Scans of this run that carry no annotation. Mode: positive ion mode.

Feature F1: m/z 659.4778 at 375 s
#1 89.0601(6)
#2 133.0858(7)
#3 177.1120(3)
#4 227.2004(100)
#5 228.2037(15)
#6 463.2515(2)
#7 641.4482(8)
#8 642.4500(3)
#9 659.4777(15)

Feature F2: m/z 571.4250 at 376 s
#1 89.0602(5)
#2 133.0859(5)
#3 177.1122(3)
#4 227.2003(100)
#5 228.2036(16)
#6 553.3947(13)
#7 554.3972(4)
#8 571.4261(8)

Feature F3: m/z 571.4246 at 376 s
#1 89.0603(5)
#2 133.0859(5)
#3 177.1116(3)
#4 227.2004(100)
#5 228.2036(15)
#6 553.3956(20)
#7 554.3987(6)
#8 571.4252(11)

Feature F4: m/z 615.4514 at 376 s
#1 89.0601(5)
#2 133.0857(5)
#3 177.1118(2)
#4 227.2003(100)
#5 228.2036(16)
#6 597.4214(11)
#7 598.4243(4)
#8 615.4501(11)

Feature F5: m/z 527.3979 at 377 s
#1 89.0598(3)
#2 133.0859(4)
#3 227.2003(100)
#4 228.2034(16)
#5 509.3690(15)
#6 510.3731(5)
#7 527.3972(5)

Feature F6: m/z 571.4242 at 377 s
#1 89.0597(5)
#2 133.0853(4)
#3 177.1127(2)
#4 227.2004(100)
#5 228.2038(16)
#6 553.3947(16)
#7 554.3983(5)
#8 571.4242(8)

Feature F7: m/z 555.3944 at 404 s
#1 89.0603(2)
#2 121.1035(2)
#3 133.0864(9)
#4 227.2004(100)
#5 228.2047(19)
#6 229.2037(3)
#7 255.2287(12)
#8 256.2348(4)
#9 257.2278(4)
#10 509.3642(3)
#11 553.3255(6)
#12 555.3928(20)

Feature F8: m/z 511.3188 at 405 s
#1 87.0459(4)
#2 89.0604(5)
#3 117.0893(4)
#4 131.0699(3)
#5 133.0858(6)
#6 186.1248(3)
#7 227.1993(100)
#8 228.2026(14)
#9 255.2323(50)
#10 256.2389(8)
#11 293.2013(3)
#12 351.2033(3)
#13 395.2280(3)
#14 511.3160(54)

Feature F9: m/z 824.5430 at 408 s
#1 255.2302(3)
#2 256.2356(2)
#3 257.2401(1)
#4 595.3297(3)
#5 820.5981(2)
#6 824.5425(100)

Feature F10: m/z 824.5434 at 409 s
#1 255.2327(3)
#2 256.2350(2)
#3 595.3325(3)
#4 820.5922(2)
#5 824.5434(100)

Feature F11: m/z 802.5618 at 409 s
#1 89.0602(7)
#2 133.0856(8)
#3 177.1112(3)
#4 255.2315(100)
#5 256.2351(18)
#6 802.5632(6)

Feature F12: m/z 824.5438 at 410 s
#1 255.2318(2)
#2 256.2348(3)
#3 595.3264(3)
#4 820.5908(3)
#5 821.5920(1)
#6 824.5444(100)

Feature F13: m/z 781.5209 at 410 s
#1 779.5143(100)
#2 781.5214(10)

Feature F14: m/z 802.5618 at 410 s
#1 89.0597(4)
#2 133.0860(10)
#3 177.1113(4)
#4 255.2317(100)
#5 256.2344(14)
#6 802.5623(6)

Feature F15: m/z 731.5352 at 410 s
#1 89.0599(5)
#2 133.0862(7)
#3 177.1119(2)
#4 255.2318(100)
#5 256.2352(17)
#6 507.2762(2)
#7 713.5067(10)
#8 714.5066(4)
#9 731.5365(26)

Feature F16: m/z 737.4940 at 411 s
#1 735.4877(100)
#2 737.4944(11)

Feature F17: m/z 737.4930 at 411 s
#1 735.4874(100)
#2 737.4938(10)

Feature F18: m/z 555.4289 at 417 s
#1 89.0597(3)
#2 133.0862(4)
#3 255.2317(100)
#4 256.2348(17)
#5 537.3991(14)
#6 538.4035(4)
#7 555.4294(6)

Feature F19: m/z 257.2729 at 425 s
#1 109.1005(100)
#2 116.1078(93)
#3 201.0896(71)

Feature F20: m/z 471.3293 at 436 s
#1 83.0823(10)
#2 85.1010(7)
#3 117.0895(8)
#4 121.1017(9)
#5 135.1150(7)
#6 178.1133(9)
#7 183.1379(9)
#8 203.1718(9)
#9 232.0840(9)
#10 307.2605(9)
#11 390.1079(7)
#12 409.3252(7)
#13 453.3477(6)
#14 471.3314(100)

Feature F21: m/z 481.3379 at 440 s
#1 80.0556(4)
#2 87.0480(4)
#3 89.0609(19)
#4 90.0621(3)
#5 124.0851(4)
#6 133.0855(19)
#7 146.0942(3)
#8 177.1020(4)
#9 221.1353(3)
#10 265.1714(4)
#11 283.2634(100)
#12 284.2667(28)
#13 285.2737(5)
#14 479.3379(3)

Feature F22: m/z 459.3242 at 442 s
#1 87.0452(5)
#2 89.0602(33)
#3 131.0666(5)
#4 133.0852(36)
#5 177.1155(12)
#6 239.2333(5)
#7 283.2267(5)
#8 283.2647(100)
#9 284.1797(3)
#10 284.2676(16)
#11 310.3077(3)
#12 311.3120(5)
#13 353.2186(4)
#14 456.2267(3)

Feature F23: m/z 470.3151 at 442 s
#1 95.0872(4)
#2 109.1010(7)
#3 133.0841(10)
#4 135.1150(3)
#5 166.0914(6)
#6 177.1129(6)
#7 188.1025(4)
#8 239.2388(4)
#9 283.2290(5)
#10 283.2632(100)
#11 284.2647(27)
#12 285.2765(3)
#13 307.2217(5)
#14 470.3169(21)

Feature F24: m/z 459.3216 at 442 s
#1 89.0606(18)
#2 102.0677(4)
#3 109.1016(4)
#4 133.0852(17)
#5 134.0891(4)
#6 155.0990(4)
#7 177.1114(9)
#8 239.2304(3)
#9 265.1671(4)
#10 283.2625(100)
#11 284.2664(27)
#12 309.1911(5)
#13 310.3071(3)
#14 457.2773(4)

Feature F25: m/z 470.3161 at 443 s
#1 83.0872(5)
#2 89.0600(7)
#3 95.0865(14)
#4 97.1068(5)
#5 130.0640(5)
#6 133.0856(5)
#7 166.0889(7)
#8 188.0681(5)
#9 210.1171(5)
#10 239.2351(11)
#11 283.2619(100)
#12 284.2725(19)
#13 468.5399(6)
#14 470.3213(8)

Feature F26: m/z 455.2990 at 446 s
#1 89.0591(9)
#2 107.0846(7)
#3 133.0843(7)
#4 135.1159(8)
#5 139.1172(10)
#6 153.0908(6)
#7 174.1113(12)
#8 177.1137(6)
#9 199.1236(7)
#10 309.2834(5)
#11 331.2520(7)
#12 452.5064(7)
#13 452.7957(8)
#14 455.2985(100)

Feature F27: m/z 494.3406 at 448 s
#1 89.0529(9)
#2 89.0666(17)
#3 119.0845(10)
#4 133.0876(19)
#5 155.0929(10)
#6 190.1306(9)
#7 254.2077(9)
#8 255.2323(18)
#9 283.2602(100)
#10 284.2615(63)
#11 285.2691(13)
#12 309.2778(27)
#13 310.2854(24)
#14 317.3202(9)

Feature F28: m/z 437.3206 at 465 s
#1 98.9837(24)
#2 100.9892(3)
#3 116.9934(3)
#4 133.1012(3)
#5 165.0924(4)
#6 201.1950(3)
#7 206.1525(3)
#8 235.2364(3)
#9 239.2066(3)
#10 261.2618(3)
#11 311.2903(3)
#12 434.3783(2)
#13 435.2299(2)
#14 437.3246(100)

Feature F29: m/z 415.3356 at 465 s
#1 109.1016(9)
#2 119.0840(10)
#3 133.0881(15)
#4 135.0821(14)
#5 192.1857(8)
#6 239.2358(9)
#7 249.0726(8)
#8 297.2814(10)
#9 301.2432(10)
#10 309.2778(100)
#11 310.2827(33)
#12 310.3284(8)
#13 413.2725(8)
#14 413.3144(8)

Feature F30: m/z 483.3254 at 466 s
#1 85.1027(5)
#2 87.0461(9)
#3 117.0929(9)
#4 144.1042(5)
#5 173.1195(8)
#6 199.1707(5)
#7 233.1896(5)
#8 235.1215(5)
#9 311.2891(5)
#10 361.3104(5)
#11 435.3700(5)
#12 480.5833(8)
#13 481.3533(100)
#14 483.3287(50)

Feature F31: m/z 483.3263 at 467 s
#1 86.0569(6)
#2 97.0916(6)
#3 103.0324(4)
#4 119.0826(4)
#5 133.0861(5)
#6 135.1189(7)
#7 331.9406(4)
#8 361.3127(5)
#9 367.1943(4)
#10 411.3426(6)
#11 463.3697(5)
#12 480.3634(5)
#13 481.2914(11)
#14 481.3492(100)

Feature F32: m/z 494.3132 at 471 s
#1 89.0611(32)
#2 95.0870(10)
#3 133.0861(31)
#4 171.1369(40)
#5 175.1331(10)
#6 177.1087(13)
#7 191.1829(10)
#8 227.1970(18)
#9 264.3125(11)
#10 297.2765(34)
#11 299.7327(10)
#12 311.2927(100)
#13 312.2997(40)
#14 433.3332(16)

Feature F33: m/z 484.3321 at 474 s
#1 83.0899(5)
#2 89.0601(6)
#3 95.0870(9)
#4 97.0991(4)
#5 99.1144(4)
#6 109.1019(5)
#7 144.0788(4)
#8 267.2643(5)
#9 311.2952(100)
#10 312.2989(21)
#11 351.1992(4)
#12 377.2054(6)
#13 482.3145(5)
#14 482.4033(8)

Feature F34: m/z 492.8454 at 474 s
#1 80.0554(3)
#2 87.0445(3)
#3 89.0604(17)
#4 90.0627(4)
#5 125.1341(3)
#6 133.0842(30)
#7 177.1121(7)
#8 199.1262(4)
#9 203.1071(3)
#10 221.1294(3)
#11 249.2602(3)
#12 297.2812(3)
#13 311.2932(100)
#14 312.2984(23)

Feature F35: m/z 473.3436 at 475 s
#1 89.0600(25)
#2 97.1011(5)
#3 115.1104(7)
#4 117.0905(7)
#5 133.0854(28)
#6 151.1492(3)
#7 175.0955(3)
#8 177.1082(8)
#9 199.1272(3)
#10 267.2705(3)
#11 268.2668(3)
#12 311.2946(100)
#13 312.2939(17)
#14 313.3051(3)

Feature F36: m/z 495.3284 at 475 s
#1 87.0443(3)
#2 89.0602(28)
#3 90.0627(3)
#4 133.0846(15)
#5 175.0941(3)
#6 177.1122(13)
#7 199.1267(5)
#8 221.1395(8)
#9 227.1923(3)
#10 267.2677(5)
#11 309.1877(3)
#12 311.2942(100)
#13 312.2959(24)
#14 495.3237(73)

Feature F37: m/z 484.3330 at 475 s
#1 85.1029(4)
#2 89.0616(7)
#3 115.1140(6)
#4 117.0920(4)
#5 133.0883(5)
#6 166.0879(4)
#7 173.1492(4)
#8 177.1086(7)
#9 188.1065(6)
#10 267.2701(6)
#11 311.2932(100)
#12 312.2976(20)
#13 422.2452(5)
#14 481.3504(7)

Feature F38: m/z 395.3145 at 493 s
#1 117.0883(10)
#2 124.0786(9)
#3 171.1296(9)
#4 187.1422(15)
#5 190.1699(7)
#6 199.1756(7)
#7 225.1602(8)
#8 239.1577(6)
#9 245.1886(8)
#10 297.2689(8)
#11 392.1952(7)
#12 393.2152(8)
#13 393.3110(12)
#14 395.3123(100)

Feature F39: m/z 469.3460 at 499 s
#1 123.0790(8)
#2 150.0864(7)
#3 191.1818(7)
#4 201.1592(6)
#5 239.1528(6)
#6 283.1732(6)
#7 340.3187(6)
#8 421.3390(7)
#9 423.3301(6)
#10 429.9225(7)
#11 466.5358(90)
#12 467.3006(6)
#13 467.5389(53)
#14 469.3484(100)

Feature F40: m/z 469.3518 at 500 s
#1 111.1142(11)
#2 126.0253(8)
#3 149.1327(13)
#4 175.1466(8)
#5 179.1690(9)
#6 198.9838(8)
#7 249.0677(23)
#8 305.1283(15)
#9 357.8562(9)
#10 360.1258(10)
#11 361.1904(12)
#12 466.5374(100)
#13 467.5428(26)
#14 469.3530(52)

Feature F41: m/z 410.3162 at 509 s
#1 101.0597(9)
#2 109.0996(14)
#3 119.0898(8)
#4 138.0682(7)
#5 151.0754(26)
#6 161.1212(10)
#7 163.1494(7)
#8 165.1133(8)
#9 181.9178(10)
#10 189.0886(21)
#11 191.1053(34)
#12 206.1273(14)
#13 243.1842(9)
#14 410.3108(100)

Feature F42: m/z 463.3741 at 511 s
#1 123.1140(22)
#2 125.0575(29)
#3 127.0714(30)
#4 135.1168(20)
#5 139.0771(26)
#6 140.0681(18)
#7 202.1567(19)
#8 311.2909(100)
#9 355.0730(19)
#10 356.2048(18)
#11 404.2192(22)
#12 419.3707(19)
#13 447.4023(32)
#14 463.3775(40)

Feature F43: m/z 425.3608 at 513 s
#1 87.0462(8)
#2 132.0998(5)
#3 145.0994(5)
#4 175.1262(6)
#5 185.9709(5)
#6 206.1673(6)
#7 214.0950(5)
#8 239.1475(4)
#9 270.2340(6)
#10 341.2141(8)
#11 395.2686(5)
#12 405.3616(6)
#13 423.3092(5)
#14 425.3572(100)

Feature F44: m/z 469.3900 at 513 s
#1 123.1160(3)
#2 125.0593(3)
#3 126.0224(3)
#4 137.0958(3)
#5 149.1307(3)
#6 155.0178(3)
#7 209.0711(4)
#8 255.0561(3)
#9 443.2655(3)
#10 466.5308(33)
#11 467.3414(4)
#12 467.4936(3)
#13 467.5416(22)
#14 469.3873(100)

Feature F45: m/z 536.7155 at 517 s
#1 81.0309(22)
#2 87.0461(31)
#3 99.0794(28)
#4 117.0916(68)
#5 118.0973(17)
#6 175.1347(43)
#7 186.1238(29)
#8 215.1432(34)
#9 233.1749(26)
#10 244.1648(18)
#11 255.2264(16)
#12 273.1891(19)
#13 281.2948(21)
#14 282.2776(100)

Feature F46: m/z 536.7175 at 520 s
#1 81.0320(42)
#2 99.0818(14)
#3 117.0919(100)
#4 118.0945(27)
#5 175.1339(51)
#6 215.1458(46)
#7 227.2007(20)
#8 233.1735(53)
#9 244.1664(16)
#10 282.2810(100)
#11 291.2138(32)
#12 339.3245(78)
#13 340.3275(59)
#14 341.3346(16)

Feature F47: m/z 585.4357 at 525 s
#1 111.1188(9)
#2 115.1108(26)
#3 117.0412(10)
#4 117.0899(37)
#5 175.1318(12)
#6 176.1337(11)
#7 233.1608(25)
#8 305.2440(9)
#9 329.9590(9)
#10 389.8024(9)
#11 494.8695(10)
#12 558.0204(27)
#13 583.4310(13)
#14 585.4318(100)

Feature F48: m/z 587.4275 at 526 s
#1 81.0311(22)
#2 87.0461(41)
#3 97.0630(14)
#4 101.0630(17)
#5 117.0559(47)
#6 117.0914(54)
#7 130.0862(16)
#8 173.1552(20)
#9 175.1361(66)
#10 214.1520(14)
#11 262.1959(19)
#12 291.2112(14)
#13 558.0094(30)
#14 585.4361(100)

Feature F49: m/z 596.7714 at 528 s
#1 86.0578(54)
#2 87.0463(39)
#3 101.0972(35)
#4 117.0543(100)
#5 117.0909(68)
#6 131.0994(35)
#7 146.0843(26)
#8 175.1337(78)
#9 203.1290(30)
#10 206.1386(33)
#11 233.1761(74)
#12 310.3095(75)
#13 336.2379(32)
#14 593.5961(29)

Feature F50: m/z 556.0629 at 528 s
#1 81.0321(37)
#2 115.0753(21)
#3 117.0922(91)
#4 157.1165(16)
#5 175.1321(63)
#6 186.1239(52)
#7 215.1403(11)
#8 233.1757(32)
#9 244.1639(15)
#10 245.0536(12)
#11 259.8568(13)
#12 273.1882(14)
#13 553.4067(100)
#14 554.4182(37)

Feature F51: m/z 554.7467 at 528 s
#1 99.0787(16)
#2 117.0903(98)
#3 133.0828(10)
#4 157.1023(14)
#5 175.1329(100)
#6 186.1244(26)
#7 215.1461(24)
#8 227.2002(14)
#9 233.1736(14)
#10 273.1913(18)
#11 296.2591(13)
#12 313.1945(10)
#13 371.2538(9)
#14 551.6440(18)

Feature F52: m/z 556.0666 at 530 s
#1 81.0315(34)
#2 115.0759(8)
#3 117.0906(100)
#4 118.0940(17)
#5 135.1002(9)
#6 175.1325(37)
#7 186.1241(43)
#8 204.1560(11)
#9 215.1456(14)
#10 231.1621(7)
#11 233.1753(36)
#12 389.2746(9)
#13 505.3332(8)
#14 553.4111(17)

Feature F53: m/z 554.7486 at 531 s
#1 79.0207(17)
#2 81.0313(27)
#3 99.0775(12)
#4 117.0930(76)
#5 118.0924(18)
#6 157.1143(14)
#7 175.1345(100)
#8 186.1236(58)
#9 195.1504(13)
#10 204.1559(27)
#11 215.1437(39)
#12 233.1760(52)
#13 291.2143(16)
#14 371.2523(14)

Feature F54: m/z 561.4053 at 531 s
#1 84.0444(16)
#2 108.0854(15)
#3 117.0892(18)
#4 146.1097(12)
#5 175.1318(56)
#6 215.1466(17)
#7 233.1709(50)
#8 255.1623(21)
#9 282.2784(31)
#10 283.2625(17)
#11 310.3070(23)
#12 389.2562(12)
#13 515.3159(14)
#14 559.3783(100)

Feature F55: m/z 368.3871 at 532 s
#1 86.0640(5)
#2 95.0871(5)
#3 124.1091(5)
#4 172.1752(7)
#5 183.1762(5)
#6 200.2014(11)
#7 256.2648(4)
#8 284.3007(4)
#9 299.2382(5)
#10 324.3938(5)
#11 356.0620(4)
#12 366.2446(4)
#13 366.2796(4)
#14 368.3914(100)

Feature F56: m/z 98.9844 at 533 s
#1 97.9363(3)
#2 98.1701(3)
#3 98.8097(3)
#4 98.9849(100)
#5 99.0560(13)

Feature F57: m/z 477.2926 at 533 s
#1 80.9737(4)
#2 98.9847(100)
#3 116.9968(5)
#4 175.1364(3)
#5 243.0845(3)
#6 251.0486(5)
#7 253.0474(3)
#8 267.1726(13)
#9 365.1721(5)
#10 407.2628(3)
#11 419.2052(3)
#12 419.2342(3)
#13 435.3601(14)
#14 436.3613(7)

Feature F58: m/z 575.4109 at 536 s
#1 81.0368(18)
#2 101.0974(17)
#3 117.0907(100)
#4 146.1072(14)
#5 163.1457(14)
#6 175.1308(59)
#7 186.1235(16)
#8 204.1537(13)
#9 215.1454(27)
#10 273.1806(17)
#11 313.2026(18)
#12 321.2455(13)
#13 573.3659(24)
#14 573.4467(18)

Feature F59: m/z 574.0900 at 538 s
#1 81.0312(10)
#2 115.0779(11)
#3 117.0904(100)
#4 157.1000(8)
#5 175.0945(9)
#6 175.1337(56)
#7 186.1231(28)
#8 204.1545(9)
#9 215.1451(25)
#10 233.1724(32)
#11 244.1655(27)
#12 291.2126(10)
#13 311.2959(12)
#14 349.2672(8)

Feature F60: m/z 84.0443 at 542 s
#1 83.0633(7)
#2 84.0273(13)
#3 84.0444(100)

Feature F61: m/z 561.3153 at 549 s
#1 87.0420(4)
#2 124.0876(5)
#3 227.7893(3)
#4 281.2964(17)
#5 282.2785(84)
#6 283.2787(3)
#7 299.3078(8)
#8 309.3219(11)
#9 310.3093(100)
#10 327.3339(15)
#11 432.2597(2)
#12 515.3335(3)
#13 559.3810(12)
#14 559.5020(2)

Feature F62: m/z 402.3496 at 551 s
#1 98.9834(4)
#2 121.0616(5)
#3 136.0541(12)
#4 137.0594(46)
#5 138.0671(3)
#6 150.0655(5)
#7 151.0787(5)
#8 162.0674(7)
#9 163.0738(8)
#10 177.0883(19)
#11 178.0927(6)
#12 253.3014(4)
#13 400.3095(3)
#14 402.3513(100)

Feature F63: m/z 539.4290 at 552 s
#1 87.0444(18)
#2 256.2701(12)
#3 281.2924(18)
#4 282.2780(83)
#5 283.2870(20)
#6 299.3077(19)
#7 327.2188(12)
#8 355.0787(11)
#9 522.5049(12)
#10 536.5798(14)
#11 537.2440(9)
#12 537.5342(43)
#13 537.7257(10)
#14 539.4327(100)

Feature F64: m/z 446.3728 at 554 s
#1 139.0741(90)
#2 149.0218(96)
#3 165.0880(48)
#4 176.0807(70)
#5 188.1217(51)
#6 207.1400(48)
#7 217.1221(46)
#8 319.1096(60)
#9 399.3943(51)
#10 400.2339(73)
#11 417.3771(72)
#12 421.3653(73)
#13 428.3703(51)
#14 443.3314(100)

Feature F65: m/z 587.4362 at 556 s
#1 87.0446(21)
#2 101.0986(9)
#3 108.0829(15)
#4 115.0744(21)
#5 117.0907(100)
#6 118.0950(9)
#7 137.1044(10)
#8 146.1102(9)
#9 175.1316(72)
#10 176.1368(12)
#11 204.1533(17)
#12 233.1719(20)
#13 291.2133(7)
#14 558.0156(11)

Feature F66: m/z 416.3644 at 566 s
#1 135.0787(2)
#2 149.0959(1)
#3 150.0677(10)
#4 151.0747(55)
#5 152.0789(8)
#6 164.0820(2)
#7 165.0911(2)
#8 177.0905(4)
#9 191.1060(14)
#10 192.1107(3)
#11 205.1223(4)
#12 373.3073(1)
#13 416.3648(100)

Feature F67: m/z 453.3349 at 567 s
#1 98.9861(22)
#2 109.0619(4)
#3 118.0840(5)
#4 139.1113(8)
#5 151.1481(6)
#6 187.0363(63)
#7 233.1828(6)
#8 239.1499(12)
#9 289.1593(8)
#10 314.2785(6)
#11 411.3590(8)
#12 450.3635(6)
#13 453.3298(100)

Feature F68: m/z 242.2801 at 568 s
#1 85.1005(13)
#2 86.1032(2)
#3 195.0942(2)
#4 242.2830(100)

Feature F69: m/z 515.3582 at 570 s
#1 84.0457(15)
#2 190.8999(7)
#3 212.2434(9)
#4 268.2626(7)
#5 363.1006(9)
#6 369.2435(7)
#7 435.3631(10)
#8 469.3120(11)
#9 494.5054(12)
#10 512.3501(7)
#11 512.5007(19)
#12 513.4139(11)
#13 513.5027(9)
#14 515.3581(100)

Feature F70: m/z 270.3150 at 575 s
#1 85.1020(16)
#2 221.2233(7)
#3 254.1225(5)
#4 254.2451(6)
#5 270.3183(100)

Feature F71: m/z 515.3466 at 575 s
#1 94.0733(59)
#2 123.0452(57)
#3 173.1351(79)
#4 188.9056(40)
#5 190.9101(45)
#6 228.2254(40)
#7 238.2485(52)
#8 254.1461(79)
#9 283.2648(38)
#10 284.2601(53)
#11 353.2477(38)
#12 470.4520(55)
#13 512.5019(100)
#14 513.3515(71)

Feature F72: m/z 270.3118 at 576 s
#1 85.1013(5)
#2 109.1019(4)
#3 220.1728(4)
#4 226.2557(5)
#5 255.2510(4)
#6 270.3154(100)

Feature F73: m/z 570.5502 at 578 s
#1 254.2797(8)
#2 280.2963(13)
#3 281.3039(7)
#4 284.2968(12)
#5 298.3094(27)
#6 299.3096(9)
#7 340.3080(11)
#8 510.4912(8)
#9 534.5253(24)
#10 535.5359(8)
#11 550.5337(7)
#12 552.5336(42)
#13 553.5385(19)
#14 570.5466(100)

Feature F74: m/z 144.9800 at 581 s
#1 121.9393(8)
#2 121.9661(100)
#3 131.9632(20)
#4 133.9585(5)
#5 144.9826(13)

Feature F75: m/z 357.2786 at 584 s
#1 119.0880(11)
#2 127.1491(10)
#3 135.1196(38)
#4 145.0994(18)
#5 175.1510(18)
#6 187.1172(10)
#7 222.1520(10)
#8 248.1555(11)
#9 261.1858(19)
#10 284.2928(10)
#11 341.2340(12)
#12 355.2421(22)
#13 355.2792(18)
#14 357.2744(100)

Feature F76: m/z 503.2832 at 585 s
#1 127.0427(7)
#2 195.1250(4)
#3 227.0883(5)
#4 255.2224(4)
#5 409.1976(5)
#6 445.2766(5)
#7 457.1795(7)
#8 457.2767(12)
#9 459.2784(5)
#10 472.3766(8)
#11 500.3398(5)
#12 501.3387(5)
#13 501.3796(12)
#14 503.2836(100)

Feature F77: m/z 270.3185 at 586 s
#1 113.1342(55)
#2 229.0769(85)
#3 230.2471(75)
#4 254.2472(100)

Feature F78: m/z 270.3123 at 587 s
#1 85.1025(5)
#2 171.0802(7)
#3 270.3139(100)

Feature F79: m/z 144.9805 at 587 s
#1 104.0457(3)
#2 121.9369(9)
#3 121.9662(100)
#4 123.8933(2)
#5 131.9618(15)
#6 144.9822(16)

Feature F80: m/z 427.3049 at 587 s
#1 117.0916(7)
#2 121.0281(9)
#3 127.0955(6)
#4 165.0904(24)
#5 177.0519(6)
#6 206.1300(9)
#7 210.9930(7)
#8 219.1330(10)
#9 289.2227(6)
#10 311.2973(8)
#11 374.3881(7)
#12 391.1830(6)
#13 425.3824(10)
#14 427.3050(100)

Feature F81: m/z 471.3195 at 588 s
#1 157.0078(71)
#2 272.7991(57)
#3 307.1472(100)
#4 318.1850(75)
#5 318.7827(71)
#6 349.1670(100)
#7 357.1827(86)
#8 409.1906(61)
#9 423.3471(61)
#10 468.4234(64)
#11 468.5451(68)
#12 469.3344(64)
#13 469.4043(68)

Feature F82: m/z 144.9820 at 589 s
#1 121.9663(100)
#2 127.0747(4)
#3 131.9630(20)
#4 133.9604(2)
#5 144.9805(24)

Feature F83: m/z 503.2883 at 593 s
#1 167.0724(6)
#2 271.1675(9)
#3 291.2231(4)
#4 398.1461(4)
#5 399.2314(5)
#6 399.9078(4)
#7 425.8282(6)
#8 457.2745(9)
#9 458.2745(4)
#10 500.3656(4)
#11 501.2784(5)
#12 501.3201(6)
#13 501.3805(6)
#14 503.2823(100)

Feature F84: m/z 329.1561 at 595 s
#1 269.3079(5)
#2 276.7267(11)
#3 300.3122(8)
#4 327.2162(10)
#5 327.3822(6)
#6 329.1551(100)

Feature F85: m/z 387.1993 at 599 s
#1 97.0621(6)
#2 117.1102(4)
#3 140.0670(4)
#4 218.9164(4)
#5 237.1407(5)
#6 326.1618(5)
#7 339.3382(5)
#8 341.1906(11)
#9 342.1975(6)
#10 385.2557(25)
#11 385.3042(4)
#12 387.1993(100)

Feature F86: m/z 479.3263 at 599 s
#1 89.0591(8)
#2 98.9838(100)
#3 237.1810(11)
#4 267.1512(7)
#5 267.1741(9)
#6 273.1830(8)
#7 277.2171(7)
#8 277.8124(9)
#9 283.2621(9)
#10 311.1131(12)
#11 331.2618(7)
#12 435.3651(6)
#13 443.2768(10)
#14 479.3256(88)

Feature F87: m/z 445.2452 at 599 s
#1 83.0880(5)
#2 84.0423(5)
#3 178.0878(6)
#4 297.1555(5)
#5 307.3005(5)
#6 341.1902(5)
#7 369.2208(5)
#8 399.2253(15)
#9 400.2762(5)
#10 428.3616(6)
#11 442.3305(9)
#12 443.2584(4)
#13 443.3315(23)
#14 445.2398(100)

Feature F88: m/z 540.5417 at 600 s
#1 119.1138(24)
#2 256.2699(28)
#3 264.2639(41)
#4 280.3016(19)
#5 281.2928(49)
#6 282.2777(64)
#7 283.2810(25)
#8 284.2736(31)
#9 299.3151(42)
#10 522.5229(84)
#11 523.5277(100)
#12 537.2332(30)
#13 537.5343(53)
#14 538.3400(28)

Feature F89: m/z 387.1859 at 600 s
#1 81.0695(17)
#2 138.0632(13)
#3 161.9813(16)
#4 168.0750(11)
#5 169.0664(9)
#6 210.1467(13)
#7 283.1527(10)
#8 341.1915(52)
#9 342.1982(10)
#10 361.8805(14)
#11 373.1825(11)
#12 385.1037(11)
#13 385.2562(100)
#14 385.3789(16)

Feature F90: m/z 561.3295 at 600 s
#1 147.1155(6)
#2 252.2585(6)
#3 252.2779(6)
#4 265.2717(7)
#5 282.2743(14)
#6 299.2998(6)
#7 411.2742(10)
#8 515.3159(21)
#9 546.5109(9)
#10 559.3793(100)
#11 559.4774(9)
#12 559.5220(38)
#13 559.7676(6)
#14 561.3251(46)

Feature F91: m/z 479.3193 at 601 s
#1 88.0523(4)
#2 89.0652(5)
#3 98.9836(40)
#4 133.0842(4)
#5 163.1004(5)
#6 174.9788(3)
#7 252.2266(4)
#8 283.1736(8)
#9 311.1476(6)
#10 327.2018(3)
#11 436.3598(11)
#12 441.3891(3)
#13 459.2757(4)
#14 479.3257(100)

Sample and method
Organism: Homo sapiens
Instrument: maXis impact HD
Material: stool (fecal swab)
Method: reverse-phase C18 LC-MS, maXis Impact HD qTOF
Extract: 90% ethanol-water
Project: American Gut Phase 1 - Metabolomics
